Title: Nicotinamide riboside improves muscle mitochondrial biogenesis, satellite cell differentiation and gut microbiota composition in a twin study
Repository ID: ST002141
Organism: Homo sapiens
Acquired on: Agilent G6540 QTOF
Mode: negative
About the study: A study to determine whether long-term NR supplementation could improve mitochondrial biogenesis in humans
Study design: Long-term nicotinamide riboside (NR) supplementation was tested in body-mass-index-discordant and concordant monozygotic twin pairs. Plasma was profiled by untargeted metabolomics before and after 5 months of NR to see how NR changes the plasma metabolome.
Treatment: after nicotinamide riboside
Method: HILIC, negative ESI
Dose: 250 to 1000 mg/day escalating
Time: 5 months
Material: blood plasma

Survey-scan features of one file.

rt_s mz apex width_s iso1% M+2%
285 494.984 1.2e3 6 - -
285 562.989 1.2e3 8 - -
286 430.989 1.2e3 10 - -
287 470.991 1.7e3 12 - -
287 646.856 1.2e3 12 - -
287 580.989 1.2e3 9 - -
287 380.990 1.5e3 11 - -
287 504.999 1.4e3 9 - -
287 412.990 1.3e3 4 - -
287 694.988 1.2e3 5 - -
287 714.999 1.2e3 10 - -
287 893.000 1.2e3 19 - -
288 446.989 1.5e3 4 - -
288 406.987 1.5e3 6 - -
288 510.882 1.4e3 13 - -
288 334.991 1.2e3 18 - -
288 612.991 1.1e3 9 - -
289 458.990 1.6e3 21 - -
289 578.868 1.3e3 12 - -
289 442.894 1.3e3 12 - -
289 512.986 1.2e3 7 - -
290 306.920 1.3e3 9 - -
290 418.989 1.5e3 13 - -
290 440.990 1.4e3 6 - -
290 274.988 1.4e3 4 - -
290 430.986 1.2e3 7 - -
291 256.987 1.5e3 9 - -
291 286.983 1.2e3 3 - -
292 558.988 1.2e3 14 - -
292 462.988 1.3e3 7 - -
292 564.991 1.1e3 7 - -
293 423.001 1.6e3 3 - -
293 392.985 1.3e3 17 - -
293 684.990 1.3e3 6 - -
293 643.001 1.2e3 15 - -
294 246.987 1.5e3 15 - -
294 238.932 1.4e3 9 - -
294 534.991 1.4e3 10 - -
294 811.000 1.2e3 20 - -
295 466.991 1.4e3 7 - -
295 510.988 1.2e3 9 - -
295 410.990 1.4e3 27 - -
295 366.985 1.2e3 7 - -
296 849.004 1.4e3 10 - -
296 478.991 1.2e3 14 - -
296 226.991 1.2e3 3 - -
297 338.990 1.5e3 5 - -
297 438.990 1.4e3 4 - -
297 290.989 1.2e3 12 - -
298 604.988 1.4e3 7 - -
298 661.000 1.2e3 20 - -
299 664.991 1.3e3 11 - -
299 156.053 1.2e3 3 - -
299 286.985 1.2e3 9 - -
300 450.991 1.6e3 24 - -
300 342.987 1.5e3 26 - -
300 312.988 1.5e3 17 - -
300 568.989 1.3e3 13 - -
300 733.003 1.2e3 13 - -
301 685.003 1.3e3 6 - -
301 693.003 1.3e3 6 - -
301 744.990 1.3e3 18 - -
301 426.982 1.2e3 4 - -
301 731.002 1.2e3 10 - -
301 242.990 1.5e3 10 - -
301 665.002 1.5e3 3 - -
301 563.000 1.3e3 4 - -
301 907.003 1.3e3 40 - -
301 783.000 1.3e3 26 - -
301 558.989 1.2e3 7 - -
301 482.999 1.2e3 5 - -
301 793.001 1.2e3 37 - -
301 608.999 1.2e3 10 - -
301 626.999 1.2e3 4 - -
301 801.003 1.1e3 7 - -
302 466.989 1.5e3 6 - -
302 266.991 1.4e3 20 - -
302 240.991 1.3e3 4 - -
302 797.006 1.2e3 9 - -
303 644.985 1.6e3 6 - -
303 298.988 1.5e3 8 - -
303 452.990 1.4e3 18 - -
303 302.988 1.3e3 11 - -
303 392.987 1.6e3 13 - -
303 494.985 1.6e3 21 - -
303 424.988 1.5e3 13 - -
304 328.991 1.3e3 39 - -
304 404.990 1.3e3 4 - -
304 717.002 1.2e3 13 - -
305 448.990 1.4e3 9 - -
307 352.990 1.7e3 15 - -
308 406.987 1.5e3 8 - -
308 701.002 1.5e3 5 - -
308 516.991 1.3e3 5 - -
309 594.987 1.5e3 9 - -
309 154.974 1.5e3 29 - -
309 474.987 1.3e3 8 - -
309 170.944 1.3e3 12 - -
310 448.999 1.5e3 4 - -
310 274.990 1.5e3 5 - -
310 132.868 1.4e3 62 - -
310 693.000 1.2e3 38 - -
311 592.990 1.6e3 4 - -
311 316.987 1.6e3 11 - -
311 458.985 1.4e3 6 - -
311 362.987 1.3e3 4 - -
312 342.991 1.6e3 7 - -
312 412.987 1.4e3 9 - -
312 416.990 1.4e3 7 - -
312 780.999 1.3e3 54 - -
312 380.982 1.2e3 9 - -
313 208.988 1.5e3 6 - -
313 919.001 1.2e3 62 - -
314 619.000 1.4e3 37 - -
314 462.991 1.3e3 8 - -
314 694.979 1.2e3 4 - -
314 887.013 1.2e3 6 - -
314 254.990 1.6e3 25 - -
314 675.000 1.4e3 34 - -
314 802.999 1.2e3 27 - -
314 729.005 1.2e3 8 - -
315 330.986 1.6e3 17 - -
315 629.000 1.4e3 11 - -
315 248.054 1.4e3 3 - -
315 826.999 1.2e3 61 - -
315 732.990 1.1e3 6 - -
315 504.999 1.6e3 38 - -
315 252.991 1.5e3 16 - -
315 476.990 1.4e3 37 - -
315 719.005 1.3e3 6 - -
315 789.006 1.2e3 5 - -
316 662.999 1.5e3 29 - -
316 644.984 1.4e3 12 - -
316 209.004 1.2e3 18 - -
316 811.000 1.2e3 30 - -
317 286.991 1.5e3 6 - -
317 777.002 1.2e3 42 - -
317 312.990 1.6e3 13 - -
317 683.000 1.5e3 50 - -
317 724.999 1.4e3 56 - -
317 590.988 1.3e3 6 - -
317 343.047 1.3e3 3 - -
318 102.957 1.5e3 21 - -
318 278.989 1.3e3 10 - -
318 742.999 1.2e3 23 - -
318 291.004 1.7e3 5 - -
318 316.948 1.6e3 12 - -
318 694.982 1.5e3 6 - -
318 410.988 1.4e3 7 - -
318 212.989 1.3e3 6 - -
319 342.986 1.6e3 26 - -
319 168.990 1.5e3 21 - -
319 480.985 1.4e3 4 - -
319 761.000 1.2e3 84 - -
320 446.990 1.5e3 10 - -
320 715.001 1.5e3 14 - -
320 488.991 1.5e3 20 - -
320 852.999 1.3e3 36 - -
320 149.045 1.6e3 13 - -
320 131.035 1.6e3 17 - -
320 392.991 1.4e3 16 - -
320 208.986 1.4e3 21 - -
320 320.999 1.3e3 6 - -
320 779.000 1.2e3 39 - -
321 105.019 1.6e3 13 - -
321 550.991 1.6e3 6 - -
321 235.000 1.3e3 4 - -
321 854.999 1.3e3 35 - -
321 242.051 1.3e3 15 - -
321 266.990 1.2e3 30 - -
321 787.002 1.2e3 34 - -
321 360.988 1.2e3 6 - -
322 218.033 1.5e3 18 - -
322 614.991 1.3e3 7 - -
322 726.999 1.3e3 48 - -
322 737.000 1.3e3 26 - -
322 894.951 1.2e3 11 - -
322 364.989 1.2e3 4 - -
322 368.109 1.4e3 13 - -
322 593.001 1.2e3 15 - -
323 404.990 1.6e3 9 - -
323 678.999 1.3e3 44 - -
323 601.002 1.2e3 7 - -
323 366.989 1.5e3 16 - -
323 316.989 1.5e3 7 - -
323 474.987 1.4e3 34 - -
323 744.991 1.2e3 14 - -
323 572.999 1.2e3 6 - -
324 256.987 1.6e3 64 - -
325 594.984 1.6e3 20 - -
325 478.991 1.4e3 12 - -
325 638.991 1.6e3 9 - -
325 107.035 1.4e3 14 - -
325 711.002 1.4e3 14 - -
325 544.985 1.4e3 14 - -
326 280.983 1.6e3 15 - -
326 476.990 1.4e3 17 - -
326 644.966 1.4e3 4 - -
326 312.991 1.2e3 23 - -
326 370.990 1.5e3 6 - -
326 342.991 1.4e3 7 - -
326 574.991 1.4e3 47 - -
326 610.999 1.3e3 34 - -
326 721.006 1.2e3 5 - -
326 247.000 1.1e3 5 - -
327 364.989 1.2e3 12 - -
327 777.007 1.2e3 6 - -
327 442.991 1.2e3 19 - -
327 320.991 1.1e3 9 - -
327 282.991 1.1e3 9 - -
328 322.989 1.6e3 7 - -
329 526.987 1.5e3 9 - -
329 490.990 1.4e3 9 - -
329 392.985 1.4e3 10 - -
329 465.002 1.4e3 6 - -
331 487.000 1.3e3 5 - -
331 480.989 1.2e3 5 - -
331 700.989 1.2e3 4 - -
331 290.989 1.4e3 6 - -
332 360.990 1.2e3 10 - -
332 662.999 1.2e3 8 - -
333 497.001 1.3e3 5 - -
334 694.991 1.1e3 10 - -
337 316.990 1.6e3 13 - -
338 280.986 1.4e3 12 - -
340 504.991 1.4e3 6 - -
340 298.991 1.4e3 9 - -
340 779.003 1.3e3 26 - -
340 344.987 1.5e3 2 - -
340 506.991 1.4e3 4 - -
340 304.988 1.3e3 18 - -
340 362.985 1.2e3 14 - -
340 570.999 1.2e3 7 - -
341 754.999 1.4e3 35 - -
341 456.986 1.3e3 3 - -
341 392.988 1.3e3 13 - -
341 764.999 1.2e3 22 - -
342 626.999 1.3e3 13 - -
343 498.999 1.5e3 18 - -
343 254.989 1.3e3 12 - -
343 320.990 1.2e3 10 - -
344 790.991 1.2e3 11 - -
344 540.991 1.6e3 24 - -
344 593.000 1.2e3 9 - -
345 274.989 1.5e3 17 - -
345 879.000 1.2e3 39 - -
345 342.988 1.6e3 9 - -
345 502.999 1.5e3 7 - -
345 718.999 1.2e3 17 - -
346 410.988 1.2e3 7 - -
347 701.000 1.3e3 37 - -
347 544.987 1.2e3 4 - -
347 426.987 1.6e3 19 - -
347 292.987 1.5e3 12 - -
347 354.991 1.4e3 12 - -
347 577.000 1.4e3 14 - -
347 496.989 1.3e3 4 - -
348 549.000 1.7e3 17 - -
348 380.990 1.6e3 15 - -
348 659.001 1.6e3 9 - -
348 715.001 1.4e3 14 - -
348 478.991 1.4e3 15 - -
348 581.003 1.3e3 6 - -
348 792.999 1.2e3 31 - -
348 330.989 1.3e3 4 - -
348 286.990 1.3e3 12 - -
348 739.000 1.2e3 48 - -
348 252.991 1.2e3 12 - -
349 759.000 1.2e3 42 - -
350 444.987 1.6e3 24 - -
350 709.001 1.4e3 20 - -
350 729.002 1.2e3 40 - -
350 598.990 1.2e3 5 - -
350 805.002 1.2e3 10 - -
351 769.000 1.3e3 18 - -
351 480.987 1.5e3 5 - -
351 288.991 1.4e3 9 - -
353 392.991 1.1e3 6 - -
354 412.990 1.5e3 9 - -
354 751.001 1.2e3 21 - -
354 382.991 1.2e3 5 - -
355 646.991 1.2e3 7 - -
356 769.002 1.2e3 8 - -
356 756.999 1.2e3 20 - -
357 360.990 1.3e3 18 - -
358 292.988 1.6e3 31 - -
358 312.990 1.2e3 15 - -
358 735.005 1.2e3 8 - -
359 330.989 1.3e3 17 - -
359 478.986 1.2e3 6 - -
360 402.990 1.7e3 18 - -
360 354.990 1.5e3 19 - -
361 494.991 1.4e3 21 - -
361 863.002 1.2e3 13 - -
361 484.987 1.5e3 9 - -
361 566.991 1.3e3 7 - -
362 644.991 1.5e3 32 - -
362 506.990 1.5e3 7 - -
362 777.001 1.2e3 31 - -
362 304.990 1.5e3 9 - -
363 134.865 1.3e3 40 - -
364 342.985 1.5e3 6 - -
364 544.990 1.5e3 15 - -
364 508.991 1.4e3 32 - -
364 426.989 1.5e3 24 - -
364 180.989 1.2e3 15 - -
364 562.999 1.1e3 7 - -
365 424.989 1.5e3 21 - -
366 240.990 1.3e3 37 - -
366 412.987 1.3e3 6 - -
366 663.002 1.1e3 11 - -
367 366.990 1.2e3 8 - -
367 505.000 1.3e3 5 - -
368 713.004 1.3e3 3 - -
368 801.008 1.2e3 13 - -
369 694.984 1.2e3 6 - -
370 342.988 1.6e3 6 - -
370 230.991 1.2e3 6 - -
371 518.988 1.3e3 5 - -
372 418.990 1.4e3 14 - -
373 500.990 1.5e3 5 - -
373 827.004 1.2e3 32 - -
374 506.991 1.5e3 9 - -
374 521.000 1.4e3 10 - -
374 723.006 1.1e3 4 - -
375 663.000 1.3e3 31 - -
375 672.999 1.2e3 7 - -
375 442.991 1.2e3 12 - -
376 448.999 1.6e3 24 - -
376 392.989 1.5e3 34 - -
376 230.988 1.5e3 12 - -
376 290.990 1.4e3 6 - -
376 492.999 1.3e3 4 - -
376 588.990 1.3e3 7 - -
376 675.000 1.3e3 12 - -
376 768.999 1.3e3 39 - -
376 579.001 1.3e3 7 - -
376 812.999 1.2e3 62 - -
377 228.991 1.6e3 30 - -
377 340.999 1.6e3 6 - -
377 286.990 1.5e3 11 - -
377 220.987 1.3e3 6 - -
377 203.019 1.3e3 3 - -
377 266.990 1.2e3 7 - -
377 711.002 1.2e3 17 - -
377 726.999 1.3e3 122 - -
377 775.001 1.3e3 100 - -
377 559.000 1.2e3 8 - -
378 342.991 1.3e3 7 - -
378 334.989 1.2e3 10 - -
378 544.990 1.5e3 15 - -
379 647.001 1.3e3 5 - -
380 360.990 1.3e3 2 - -
380 676.999 1.3e3 9 - -
380 508.987 1.2e3 9 - -
380 342.986 1.2e3 5 - -
380 510.991 1.2e3 14 - -
381 316.988 1.4e3 2 - -
381 797.001 1.2e3 79 - -
382 131.046 1.3e3 4 - -
383 226.991 1.4e3 15 - -
383 340.989 1.2e3 4 - -
383 412.990 1.4e3 7 - -
383 470.988 1.4e3 8 - -
383 328.990 1.3e3 6 - -
384 506.989 1.3e3 7 - -
384 300.005 1.3e3 7 - -
384 259.000 1.3e3 14 - -
384 1381.022 1.2e3 6 - -
384 688.006 1.2e3 9 - -
384 364.988 1.3e3 8 - -
384 1404.008 1.2e3 6 118 -
384 292.987 1.2e3 11 - -
386 685.001 1.2e3 12 - -
386 780.999 1.2e3 15 - -
386 1080.987 1.3e3 9 - -
386 703.000 1.3e3 54 - -
387 456.988 1.4e3 7 - -
387 510.991 1.3e3 12 - -
388 747.000 1.2e3 21 - -
388 734.984 1.7e3 7 - -
388 518.989 1.5e3 4 - -
389 362.990 1.6e3 52 - -
389 480.990 1.5e3 13 - -
389 270.986 1.2e3 19 - -
389 607.001 1.2e3 4 - -
390 464.990 1.1e3 7 - -
391 587.001 1.6e3 4 - -
391 677.002 1.2e3 12 - -
391 542.081 1.1e3 2 - -
391 590.991 1.1e3 18 - -
391 426.988 1.5e3 18 - -
391 392.987 1.3e3 4 - -
391 438.999 1.2e3 4 - -
391 428.989 1.2e3 22 - -
392 280.990 1.6e3 7 - -
392 220.988 1.4e3 15 - -
392 442.991 1.5e3 28 - -
392 262.990 1.2e3 10 - -
393 316.990 1.4e3 15 - -
